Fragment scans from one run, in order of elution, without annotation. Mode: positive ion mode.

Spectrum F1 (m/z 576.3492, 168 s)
MZ | Height
223.1359 | 100
251.1331 | 73
211.1236 | 70
183.1260 | 70
110.0388 | 42
326.1954 | 29
178.1101 | 24
224.1388 | 14
252.1359 | 14
116.0390 | 14
212.1273 | 11
229.1361 | 10
461.2824 | 10
576.3493 | 10
184.1292 | 9
138.0378 | 9
327.1975 | 7
155.9852 | 7

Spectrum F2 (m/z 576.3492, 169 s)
MZ | Height
223.1360 | 100
251.1331 | 73
211.1235 | 70
183.1259 | 69
110.0388 | 42
326.1950 | 28
178.1100 | 26
224.1387 | 16
116.0391 | 15
252.1359 | 13
212.1269 | 11
229.1358 | 11
184.1288 | 10
138.0375 | 9
461.2809 | 9
576.3485 | 9
206.1076 | 6
327.1982 | 6

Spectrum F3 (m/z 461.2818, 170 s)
MZ | Height
110.0391 | 100
223.1358 | 86
251.1324 | 50
178.1100 | 47
224.1379 | 16
138.0365 | 11
179.1118 | 10
111.0423 | 9
70.0250 | 9
206.1081 | 9
183.1272 | 8
252.1367 | 8
129.0719 | 8
330.1800 | 7
136.0475 | 6
86.0591 | 6
263.1244 | 5
120.0491 | 5

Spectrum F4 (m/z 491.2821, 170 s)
MZ | Height
229.1355 | 100
136.0466 | 52
230.1387 | 20
235.1250 | 17
70.0257 | 14
137.0495 | 7
155.9858 | 6
110.0389 | 6
129.0721 | 5
183.1247 | 4
285.0061 | 4
376.9893 | 4
358.9759 | 3
236.1278 | 3
344.1680 | 2
322.9561 | 2
116.0392 | 2
231.1387 | 2

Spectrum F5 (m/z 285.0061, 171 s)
MZ | Height
108.0116 | 100
110.0386 | 56
155.9849 | 55
92.0142 | 53
178.1101 | 17
223.1356 | 10
129.9867 | 10
70.0256 | 9
116.0389 | 8
64.9986 | 7
109.0152 | 6
211.0986 | 4
95.0251 | 4
93.0133 | 4
131.9841 | 3
156.0504 | 3
251.1325 | 3
83.0235 | 3

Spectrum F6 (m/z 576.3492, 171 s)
MZ | Height
223.1357 | 100
251.1330 | 75
211.1234 | 73
183.1258 | 70
110.0385 | 42
326.1953 | 26
178.1102 | 24
116.0391 | 16
224.1382 | 14
252.1362 | 13
229.1353 | 12
212.1264 | 11
184.1290 | 10
576.3477 | 10
138.0379 | 9
461.2810 | 9
206.1077 | 7
327.1984 | 5

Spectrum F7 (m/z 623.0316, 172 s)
MZ | Height
540.0035 | 100
623.0308 | 86
477.9847 | 39
558.0145 | 33
393.9628 | 24
475.9897 | 24
455.9815 | 20
413.9695 | 16
415.9647 | 14
331.9413 | 14
351.9496 | 9
541.0062 | 9
289.9289 | 9
457.9779 | 6
290.9141 | 5
287.9330 | 5
353.9442 | 4
291.9247 | 4

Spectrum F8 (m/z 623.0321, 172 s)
MZ | Height
540.0035 | 100
623.0314 | 77
477.9848 | 36
558.0148 | 31
393.9625 | 26
475.9886 | 23
455.9817 | 19
413.9691 | 16
331.9423 | 14
415.9656 | 13
351.9499 | 9
289.9284 | 8
541.0063 | 8
457.9769 | 7
353.9458 | 5
125.9610 | 5
269.9219 | 5
287.9341 | 5

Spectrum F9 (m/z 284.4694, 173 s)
MZ | Height
110.0389 | 100
155.9849 | 57
108.0118 | 54
211.0981 | 51
156.0508 | 47
235.1001 | 30
70.0259 | 17
92.0144 | 16
228.1263 | 11
169.0748 | 10
207.1028 | 10
162.0765 | 10
185.0803 | 8
253.1109 | 8
178.1110 | 8
223.1361 | 7
111.0419 | 7
217.0875 | 6

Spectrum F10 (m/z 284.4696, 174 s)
MZ | Height
110.0388 | 100
211.0977 | 43
156.0501 | 36
235.1005 | 27
155.9843 | 17
108.0116 | 15
70.0258 | 12
228.1261 | 10
162.0765 | 10
169.0739 | 8
92.0143 | 7
166.0367 | 7
253.1110 | 7
152.0444 | 7
207.1035 | 6
217.0889 | 6
185.0798 | 6
231.1054 | 6

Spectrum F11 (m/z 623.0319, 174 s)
MZ | Height
540.0030 | 100
623.0312 | 82
477.9853 | 39
558.0139 | 33
393.9624 | 24
475.9890 | 22
455.9818 | 19
415.9652 | 15
413.9691 | 14
331.9429 | 12
351.9490 | 9
541.0060 | 9
289.9280 | 8
457.9786 | 7
290.9141 | 5
287.9328 | 5
395.9575 | 5
269.9218 | 4

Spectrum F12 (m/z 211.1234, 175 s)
MZ | Height
110.0387 | 100
70.0258 | 34
83.0232 | 24
154.0471 | 23
98.0252 | 21
138.0987 | 21
211.1229 | 18
93.0098 | 18
156.0506 | 12
162.0769 | 12
95.0252 | 10
132.9287 | 9
82.0160 | 7
183.1262 | 6
114.0599 | 6
152.0433 | 6
112.0556 | 6
153.0390 | 5

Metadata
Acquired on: impact HD
Sample: run type: pooled QC
Study: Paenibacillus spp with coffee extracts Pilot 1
